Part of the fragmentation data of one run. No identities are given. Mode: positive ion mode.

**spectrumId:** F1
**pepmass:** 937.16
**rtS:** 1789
| Ion m/z | RA |
| ----- | ----- |
| 554.82 | 53 |
| 571.01 | 33 |
| 599.13 | 56 |
| 615.24 | 41 |
| 641.14 | 142 |
| 658.00 | 50 |
| 659.04 | 999 |
| 904.03 | 33 |
| 918.51 | 74 |
| 919.21 | 997 |
$$$$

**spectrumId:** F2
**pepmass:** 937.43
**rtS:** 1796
| Ion m/z | RA |
| ----- | ----- |
| 598.93 | 68 |
| 615.12 | 55 |
| 641.12 | 145 |
| 659.02 | 997 |
| 660.09 | 119 |
| 919.21 | 999 |
| 920.34 | 119 |
| 937.34 | 120 |
$$$$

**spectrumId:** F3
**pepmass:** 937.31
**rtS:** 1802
| Ion m/z | RA |
| ----- | ----- |
| 571.19 | 49 |
| 598.97 | 50 |
| 615.06 | 84 |
| 641.06 | 153 |
| 657.77 | 49 |
| 658.99 | 985 |
| 660.14 | 38 |
| 919.20 | 999 |
| 937.36 | 100 |
$$$$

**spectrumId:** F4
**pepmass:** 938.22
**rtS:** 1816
| Ion m/z | RA |
| ----- | ----- |
| 615.02 | 31 |
| 641.05 | 75 |
| 642.06 | 53 |
| 658.09 | 61 |
| 659.06 | 999 |
| 660.11 | 268 |
| 919.21 | 962 |
| 920.17 | 393 |
$$$$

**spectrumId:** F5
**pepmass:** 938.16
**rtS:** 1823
| Ion m/z | RA |
| ----- | ----- |
| 641.06 | 66 |
| 642.09 | 45 |
| 659.05 | 907 |
| 660.02 | 315 |
| 919.23 | 999 |
| 920.20 | 444 |
$$$$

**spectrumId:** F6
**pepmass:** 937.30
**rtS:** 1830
| Ion m/z | RA |
| ----- | ----- |
| 571.34 | 35 |
| 599.05 | 40 |
| 615.06 | 67 |
| 641.03 | 102 |
| 658.01 | 51 |
| 659.02 | 999 |
| 660.03 | 45 |
| 919.21 | 893 |
$$$$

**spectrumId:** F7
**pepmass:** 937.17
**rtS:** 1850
| Ion m/z | RA |
| ----- | ----- |
| 571.13 | 49 |
| 599.18 | 47 |
| 615.07 | 57 |
| 640.99 | 116 |
| 659.02 | 999 |
| 919.18 | 995 |
$$$$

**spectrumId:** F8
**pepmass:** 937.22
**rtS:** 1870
| Ion m/z | RA |
| ----- | ----- |
| 571.11 | 33 |
| 572.09 | 32 |
| 615.09 | 57 |
| 640.99 | 154 |
| 658.15 | 51 |
| 659.02 | 999 |
| 919.23 | 914 |
$$$$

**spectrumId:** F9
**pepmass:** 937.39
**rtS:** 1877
| Ion m/z | RA |
| ----- | ----- |
| 571.27 | 30 |
| 598.92 | 38 |
| 614.94 | 84 |
| 641.01 | 61 |
| 657.99 | 31 |
| 659.03 | 999 |
| 659.98 | 59 |
| 919.19 | 808 |
| 920.24 | 117 |
$$$$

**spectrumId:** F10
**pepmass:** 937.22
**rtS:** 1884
| Ion m/z | RA |
| ----- | ----- |
| 571.26 | 31 |
| 572.04 | 72 |
| 599.00 | 43 |
| 615.13 | 66 |
| 641.05 | 152 |
| 657.66 | 62 |
| 659.04 | 999 |
| 833.39 | 33 |
| 918.57 | 40 |
| 919.20 | 876 |
$$$$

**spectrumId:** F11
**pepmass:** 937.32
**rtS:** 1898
| Ion m/z | RA |
| ----- | ----- |
| 571.06 | 47 |
| 598.82 | 40 |
| 640.90 | 148 |
| 658.05 | 34 |
| 658.99 | 999 |
| 660.05 | 79 |
| 890.21 | 42 |
| 905.34 | 30 |
| 919.22 | 641 |
| 920.03 | 74 |
| 937.31 | 54 |
$$$$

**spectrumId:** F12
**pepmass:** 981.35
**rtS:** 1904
| Ion m/z | RA |
| ----- | ----- |
| 573.53 | 91 |
| 581.16 | 83 |
| 596.32 | 414 |
| 613.75 | 118 |
| 616.07 | 159 |
| 622.18 | 62 |
| 626.91 | 392 |
| 643.27 | 573 |
| 702.23 | 327 |
| 703.01 | 503 |
| 709.00 | 167 |
| 855.32 | 219 |
| 870.34 | 194 |
| 901.51 | 141 |
| 921.02 | 999 |
| 946.49 | 64 |
| 951.49 | 103 |
| 960.51 | 51 |
| 964.21 | 196 |
| 981.49 | 519 |
$$$$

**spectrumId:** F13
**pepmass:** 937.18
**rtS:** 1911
| Ion m/z | RA |
| ----- | ----- |
| 571.06 | 37 |
| 599.10 | 45 |
| 622.77 | 49 |
| 629.22 | 30 |
| 641.03 | 142 |
| 657.97 | 92 |
| 658.95 | 999 |
| 903.82 | 46 |
| 919.17 | 701 |
| 937.48 | 49 |
$$$$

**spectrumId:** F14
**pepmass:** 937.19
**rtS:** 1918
| Ion m/z | RA |
| ----- | ----- |
| 571.20 | 68 |
| 614.94 | 77 |
| 640.52 | 45 |
| 657.97 | 169 |
| 659.06 | 999 |
| 659.80 | 44 |
| 706.00 | 40 |
| 919.01 | 445 |
| 919.61 | 49 |
$$$$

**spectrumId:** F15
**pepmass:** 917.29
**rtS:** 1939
| Ion m/z | RA |
| ----- | ----- |
| 577.29 | 139 |
| 594.10 | 62 |
| 605.00 | 75 |
| 607.18 | 39 |
| 612.92 | 55 |
| 638.60 | 219 |
| 639.24 | 348 |
| 640.29 | 93 |
| 661.60 | 111 |
| 675.06 | 208 |
| 831.30 | 122 |
| 853.06 | 154 |
| 857.19 | 100 |
| 858.05 | 74 |
| 858.66 | 87 |
| 873.42 | 39 |
| 885.21 | 999 |
| 886.31 | 122 |
| 899.44 | 58 |
| 917.31 | 296 |
$$$$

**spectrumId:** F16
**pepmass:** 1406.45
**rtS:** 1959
| Ion m/z | RA |
| ----- | ----- |
| 839.29 | 213 |
| 962.33 | 641 |
| 1071.55 | 557 |
| 1073.57 | 34 |
| 1094.31 | 195 |
| 1232.51 | 411 |
| 1300.84 | 743 |
| 1347.40 | 999 |
| 1367.88 | 652 |
| 1374.43 | 98 |
$$$$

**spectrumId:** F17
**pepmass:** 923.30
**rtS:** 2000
| Ion m/z | RA |
| ----- | ----- |
| 435.79 | 72 |
| 536.83 | 231 |
| 538.08 | 144 |
| 608.10 | 47 |
| 611.98 | 261 |
| 613.15 | 72 |
| 614.27 | 63 |
| 618.24 | 216 |
| 623.75 | 78 |
| 643.02 | 135 |
| 644.21 | 253 |
| 645.13 | 999 |
| 645.83 | 467 |
| 670.92 | 57 |
| 678.78 | 73 |
| 857.02 | 100 |
| 862.98 | 258 |
| 866.14 | 190 |
| 890.82 | 49 |
| 891.91 | 105 |
| 905.66 | 136 |
| 923.31 | 690 |
$$$$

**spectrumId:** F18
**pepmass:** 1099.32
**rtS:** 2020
| Ion m/z | RA |
| ----- | ----- |
| 808.76 | 699 |
| 821.26 | 492 |
| 1099.48 | 999 |
$$$$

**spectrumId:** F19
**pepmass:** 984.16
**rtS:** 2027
| Ion m/z | RA |
| ----- | ----- |
| 705.93 | 997 |
| 902.56 | 348 |
| 984.46 | 999 |
$$$$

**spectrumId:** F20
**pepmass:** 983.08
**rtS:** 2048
| Ion m/z | RA |
| ----- | ----- |
| 582.28 | 44 |
| 604.91 | 52 |
| 660.85 | 58 |
| 678.31 | 145 |
| 686.87 | 46 |
| 702.77 | 43 |
| 703.87 | 128 |
| 705.01 | 999 |
| 745.67 | 46 |
| 775.89 | 52 |
| 897.29 | 33 |
| 902.43 | 41 |
| 925.32 | 52 |
| 965.15 | 427 |
$$$$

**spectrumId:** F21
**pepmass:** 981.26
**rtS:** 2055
| Ion m/z | RA |
| ----- | ----- |
| 504.38 | 51 |
| 511.62 | 39 |
| 581.03 | 83 |
| 615.02 | 36 |
| 616.18 | 30 |
| 622.92 | 108 |
| 642.80 | 107 |
| 658.96 | 37 |
| 702.91 | 999 |
| 703.89 | 113 |
| 877.39 | 178 |
| 901.84 | 138 |
| 902.78 | 62 |
| 923.35 | 32 |
| 963.12 | 743 |
| 963.75 | 76 |
| 981.19 | 110 |
$$$$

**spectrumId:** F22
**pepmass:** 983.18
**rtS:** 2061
| Ion m/z | RA |
| ----- | ----- |
| 579.07 | 34 |
| 600.93 | 31 |
| 617.20 | 54 |
| 623.51 | 53 |
| 627.10 | 42 |
| 628.97 | 97 |
| 660.07 | 86 |
| 660.84 | 59 |
| 685.52 | 47 |
| 686.77 | 277 |
| 688.05 | 44 |
| 703.80 | 119 |
| 704.91 | 794 |
| 705.87 | 84 |
| 901.66 | 87 |
| 924.19 | 69 |
| 924.97 | 67 |
| 945.80 | 50 |
| 964.54 | 60 |
| 965.14 | 999 |
| 983.46 | 124 |
$$$$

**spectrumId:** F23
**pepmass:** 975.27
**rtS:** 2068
| Ion m/z | RA |
| ----- | ----- |
| 546.98 | 555 |
| 578.44 | 45 |
| 590.89 | 335 |
| 608.30 | 177 |
| 616.90 | 145 |
| 628.02 | 329 |
| 628.88 | 307 |
| 635.66 | 118 |
| 664.26 | 315 |
| 665.56 | 250 |
| 666.93 | 119 |
| 669.27 | 265 |
| 695.39 | 477 |
| 697.00 | 999 |
| 847.50 | 135 |
| 915.27 | 106 |
| 916.08 | 416 |
| 937.08 | 121 |
| 943.06 | 774 |
| 975.52 | 287 |
$$$$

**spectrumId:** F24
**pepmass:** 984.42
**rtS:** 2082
| Ion m/z | RA |
| ----- | ----- |
| 647.27 | 119 |
| 704.90 | 31 |
| 706.07 | 999 |
| 708.72 | 92 |
| 925.30 | 472 |
| 984.39 | 896 |
$$$$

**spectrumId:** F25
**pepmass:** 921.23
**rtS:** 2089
| Ion m/z | RA |
| ----- | ----- |
| 581.99 | 32 |
| 585.11 | 32 |
| 588.98 | 93 |
| 595.07 | 45 |
| 624.92 | 650 |
| 642.04 | 735 |
| 643.08 | 999 |
| 644.08 | 90 |
| 813.18 | 35 |
| 885.23 | 31 |
| 902.71 | 56 |
$$$$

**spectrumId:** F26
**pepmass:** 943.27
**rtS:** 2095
| Ion m/z | RA |
| ----- | ----- |
| 571.04 | 117 |
| 571.93 | 91 |
| 584.79 | 34 |
| 588.96 | 96 |
| 603.06 | 122 |
| 611.53 | 44 |
| 621.00 | 108 |
| 629.04 | 51 |
| 646.81 | 101 |
| 652.61 | 121 |
| 663.67 | 41 |
| 664.99 | 999 |
| 665.95 | 265 |
| 685.31 | 79 |
| 908.30 | 75 |
| 943.39 | 134 |
$$$$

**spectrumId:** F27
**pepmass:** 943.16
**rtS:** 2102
| Ion m/z | RA |
| ----- | ----- |
| 531.17 | 57 |
| 553.05 | 55 |
| 571.01 | 156 |
| 584.78 | 43 |
| 614.97 | 75 |
| 621.13 | 110 |
| 646.88 | 125 |
| 663.89 | 32 |
| 665.03 | 999 |
| 665.99 | 113 |
| 704.12 | 38 |
| 907.27 | 53 |
| 943.25 | 220 |
$$$$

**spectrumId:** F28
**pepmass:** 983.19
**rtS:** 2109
| Ion m/z | RA |
| ----- | ----- |
| 567.03 | 46 |
| 583.22 | 60 |
| 597.02 | 50 |
| 617.18 | 89 |
| 623.05 | 81 |
| 647.16 | 56 |
| 685.93 | 82 |
| 687.06 | 246 |
| 704.98 | 941 |
| 950.10 | 96 |
| 965.15 | 999 |
| 983.39 | 352 |
$$$$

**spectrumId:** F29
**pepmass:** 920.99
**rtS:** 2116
| Ion m/z | RA |
| ----- | ----- |
| 489.03 | 30 |
| 564.76 | 60 |
| 624.96 | 891 |
| 642.05 | 811 |
| 643.10 | 999 |
| 746.57 | 46 |
| 813.86 | 58 |
| 835.13 | 37 |
| 861.02 | 54 |
| 862.63 | 101 |
| 867.96 | 47 |
| 886.37 | 45 |
| 889.20 | 41 |
| 902.90 | 174 |
| 921.39 | 114 |
$$$$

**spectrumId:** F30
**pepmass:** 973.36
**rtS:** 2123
| Ion m/z | RA |
| ----- | ----- |
| 591.11 | 196 |
| 592.14 | 61 |
| 605.47 | 72 |
| 607.27 | 235 |
| 630.93 | 68 |
| 660.01 | 83 |
| 661.89 | 88 |
| 662.98 | 999 |
| 663.79 | 615 |
| 684.55 | 71 |
| 695.02 | 747 |
| 695.99 | 209 |
| 701.20 | 87 |
| 726.52 | 58 |
| 913.26 | 112 |
| 937.33 | 242 |
| 938.09 | 58 |
| 941.17 | 710 |
| 942.04 | 163 |
| 951.25 | 61 |
| 955.58 | 121 |
| 973.31 | 730 |
$$$$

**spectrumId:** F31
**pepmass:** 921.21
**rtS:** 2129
| Ion m/z | RA |
| ----- | ----- |
| 529.09 | 36 |
| 624.98 | 999 |
| 641.07 | 45 |
| 642.08 | 246 |
| 642.99 | 534 |
| 643.69 | 34 |
| 903.01 | 174 |
$$$$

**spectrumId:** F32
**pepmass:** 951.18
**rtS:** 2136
| Ion m/z | RA |
| ----- | ----- |
| 585.12 | 284 |
| 586.07 | 44 |
| 637.05 | 71 |
| 640.09 | 37 |
| 640.90 | 122 |
| 671.83 | 77 |
| 672.94 | 999 |
| 863.27 | 43 |
| 919.04 | 49 |
| 951.29 | 82 |
$$$$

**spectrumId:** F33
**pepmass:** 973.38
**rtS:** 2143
| Ion m/z | RA |
| ----- | ----- |
| 499.17 | 52 |
| 563.46 | 34 |
| 571.27 | 63 |
| 590.92 | 87 |
| 591.97 | 52 |
| 627.61 | 72 |
| 659.02 | 139 |
| 661.89 | 42 |
| 662.91 | 892 |
| 663.88 | 296 |
| 678.24 | 37 |
| 694.92 | 999 |
| 695.91 | 199 |
| 701.28 | 30 |
| 937.09 | 219 |
| 938.25 | 102 |
| 941.12 | 799 |
| 942.18 | 366 |
| 953.87 | 37 |
| 968.19 | 36 |
| 973.25 | 529 |
$$$$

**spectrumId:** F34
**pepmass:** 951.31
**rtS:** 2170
| Ion m/z | RA |
| ----- | ----- |
| 585.11 | 280 |
| 586.12 | 67 |
| 641.03 | 30 |
| 671.74 | 55 |
| 672.99 | 999 |
| 863.24 | 32 |
| 864.28 | 35 |
| 915.37 | 59 |
| 919.20 | 118 |
$$$$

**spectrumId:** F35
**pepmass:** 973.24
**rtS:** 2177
| Ion m/z | RA |
| ----- | ----- |
| 590.97 | 88 |
| 593.22 | 39 |
| 607.12 | 59 |
| 630.99 | 73 |
| 658.98 | 108 |
| 661.79 | 33 |
| 662.95 | 999 |
| 664.03 | 41 |
| 694.94 | 955 |
| 696.01 | 65 |
| 698.70 | 38 |
| 702.02 | 32 |
| 869.29 | 39 |
| 937.31 | 93 |
| 938.15 | 43 |
| 941.14 | 885 |
| 942.09 | 73 |
| 973.21 | 217 |
$$$$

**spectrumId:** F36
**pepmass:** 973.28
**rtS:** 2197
| Ion m/z | RA |
| ----- | ----- |
| 577.09 | 45 |
| 590.07 | 46 |
| 591.05 | 58 |
| 606.97 | 59 |
| 627.04 | 48 |
| 630.82 | 40 |
| 634.76 | 35 |
| 647.39 | 39 |
| 658.89 | 137 |
| 661.97 | 33 |
| 662.95 | 999 |
| 663.98 | 121 |
| 694.92 | 882 |
| 696.03 | 65 |
| 702.22 | 44 |
| 877.07 | 31 |
| 905.21 | 32 |
| 937.23 | 277 |
| 941.08 | 911 |
| 942.14 | 125 |
| 973.09 | 304 |
$$$$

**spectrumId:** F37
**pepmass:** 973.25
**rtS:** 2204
| Ion m/z | RA |
| ----- | ----- |
| 591.01 | 42 |
| 599.02 | 56 |
| 627.06 | 72 |
| 630.86 | 40 |
| 658.94 | 86 |
| 662.12 | 115 |
| 662.97 | 999 |
| 663.98 | 58 |
| 694.93 | 805 |
| 702.60 | 49 |
| 905.31 | 32 |
| 937.22 | 169 |
| 941.04 | 879 |
| 942.11 | 134 |
| 973.21 | 207 |
$$$$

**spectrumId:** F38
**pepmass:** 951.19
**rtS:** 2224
| Ion m/z | RA |
| ----- | ----- |
| 585.13 | 327 |
| 586.09 | 42 |
| 637.04 | 40 |
| 641.07 | 56 |
| 671.84 | 68 |
| 672.97 | 999 |
| 915.29 | 51 |
| 919.22 | 103 |
$$$$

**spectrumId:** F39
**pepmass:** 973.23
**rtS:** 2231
| Ion m/z | RA |
| ----- | ----- |
| 563.32 | 41 |
| 591.12 | 87 |
| 599.13 | 61 |
| 627.05 | 31 |
| 659.05 | 170 |
| 662.16 | 39 |
| 662.95 | 999 |
| 663.89 | 66 |
| 694.95 | 903 |
| 833.30 | 33 |
| 877.50 | 31 |
| 937.22 | 186 |
| 941.07 | 934 |
| 942.35 | 81 |
| 973.43 | 103 |
$$$$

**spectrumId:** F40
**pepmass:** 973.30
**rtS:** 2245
| Ion m/z | RA |
| ----- | ----- |
| 591.08 | 46 |
| 598.74 | 35 |
| 630.74 | 34 |
| 658.94 | 93 |
| 662.96 | 999 |
| 663.94 | 120 |
| 694.26 | 41 |
| 694.94 | 520 |
| 695.86 | 64 |
| 905.19 | 34 |
| 937.28 | 99 |
| 938.21 | 42 |
| 941.11 | 562 |
| 942.17 | 143 |
| 973.19 | 157 |
$$$$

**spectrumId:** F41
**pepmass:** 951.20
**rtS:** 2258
| Ion m/z | RA |
| ----- | ----- |
| 585.15 | 381 |
| 586.06 | 32 |
| 637.08 | 76 |
| 640.96 | 68 |
| 671.74 | 69 |
| 672.98 | 999 |
| 915.24 | 47 |
| 919.24 | 101 |
$$$$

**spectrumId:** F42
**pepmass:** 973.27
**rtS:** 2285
| Ion m/z | RA |
| ----- | ----- |
| 596.50 | 56 |
| 598.73 | 47 |
| 607.01 | 42 |
| 607.96 | 60 |
| 626.72 | 48 |
| 659.06 | 269 |
| 662.11 | 140 |
| 662.98 | 588 |
| 663.94 | 126 |
| 670.78 | 73 |
| 688.87 | 61 |
| 694.93 | 854 |
| 695.80 | 65 |
| 700.63 | 57 |
| 703.32 | 35 |
| 883.05 | 30 |
| 905.20 | 58 |
| 937.33 | 39 |
| 938.36 | 43 |
| 941.03 | 999 |
| 942.14 | 257 |
| 973.08 | 254 |
$$$$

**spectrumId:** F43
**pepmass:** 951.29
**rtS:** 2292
| Ion m/z | RA |
| ----- | ----- |
| 585.11 | 341 |
| 586.19 | 62 |
| 670.81 | 41 |
| 671.75 | 96 |
| 672.96 | 999 |
| 863.26 | 73 |
| 864.28 | 50 |
| 915.14 | 92 |
| 916.23 | 30 |
| 919.08 | 129 |
$$$$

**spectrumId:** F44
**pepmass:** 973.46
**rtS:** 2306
| Ion m/z | RA |
| ----- | ----- |
| 533.25 | 107 |
| 590.91 | 96 |
| 608.09 | 53 |
| 626.87 | 130 |
| 631.96 | 71 |
| 645.58 | 74 |
| 659.28 | 126 |
| 662.98 | 999 |
| 664.00 | 539 |
| 669.77 | 89 |
| 677.00 | 53 |
| 694.97 | 516 |
| 696.09 | 146 |
| 703.38 | 80 |
| 869.31 | 66 |
| 906.48 | 59 |
| 937.22 | 290 |
| 938.23 | 64 |
| 941.19 | 688 |
| 942.08 | 422 |
| 971.30 | 89 |
| 973.09 | 619 |
$$$$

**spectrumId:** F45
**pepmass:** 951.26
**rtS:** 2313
| Ion m/z | RA |
| ----- | ----- |
| 585.11 | 348 |
| 585.99 | 99 |
| 641.12 | 153 |
| 671.87 | 65 |
| 672.98 | 999 |
| 674.12 | 33 |
| 864.25 | 49 |
| 915.23 | 56 |
| 918.33 | 33 |
| 919.28 | 65 |
| 933.21 | 31 |
| 951.10 | 44 |
$$$$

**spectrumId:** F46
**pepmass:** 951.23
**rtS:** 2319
| Ion m/z | RA |
| ----- | ----- |
| 585.11 | 381 |
| 586.14 | 64 |
| 639.98 | 32 |
| 641.21 | 109 |
| 671.90 | 73 |
| 672.98 | 999 |
| 698.66 | 36 |
| 863.27 | 81 |
| 915.06 | 45 |
| 918.21 | 38 |
| 919.17 | 44 |
| 951.27 | 146 |
$$$$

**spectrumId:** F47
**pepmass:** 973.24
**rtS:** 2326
| Ion m/z | RA |
| ----- | ----- |
| 554.81 | 76 |
| 577.15 | 181 |
| 585.18 | 79 |
| 590.94 | 251 |
| 606.77 | 94 |
| 633.98 | 117 |
| 662.90 | 577 |
| 663.90 | 430 |
| 670.82 | 304 |
| 694.86 | 999 |
| 696.10 | 73 |
| 701.16 | 112 |
| 733.80 | 107 |
| 869.07 | 123 |
| 877.13 | 214 |
| 877.75 | 167 |
| 914.53 | 96 |
| 937.33 | 238 |
| 941.06 | 969 |
| 941.77 | 154 |
| 954.99 | 71 |
| 973.52 | 552 |
$$$$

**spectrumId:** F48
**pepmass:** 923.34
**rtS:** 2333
| Ion m/z | RA |
| ----- | ----- |
| 610.33 | 30 |
| 613.09 | 140 |
| 613.93 | 135 |
| 624.93 | 89 |
| 625.84 | 320 |
| 626.96 | 605 |
| 644.17 | 136 |
| 645.03 | 999 |
| 646.14 | 309 |
| 818.17 | 34 |
| 877.12 | 31 |
| 896.99 | 83 |
| 904.04 | 604 |
| 905.06 | 385 |
| 923.15 | 899 |
$$$$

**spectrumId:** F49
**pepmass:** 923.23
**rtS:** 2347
| Ion m/z | RA |
| ----- | ----- |
| 537.37 | 56 |
| 593.18 | 40 |
| 612.91 | 217 |
| 613.71 | 35 |
| 625.11 | 247 |
| 625.93 | 394 |
| 627.02 | 519 |
| 642.92 | 130 |
| 644.06 | 223 |
| 645.06 | 999 |
| 646.01 | 146 |
| 904.08 | 870 |
| 905.07 | 615 |
| 923.40 | 331 |
$$$$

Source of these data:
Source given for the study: six distinct collections of cyanobacteria
Instrument: LCQ Classic
Preparation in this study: Cyanobacterial extracts fractionated into nine fractions by polarity; LC-MS/MS on an LCQ Classic.
Fraction: G
Study: Molecular networking as a dereplication strategy-Figure 3
Repository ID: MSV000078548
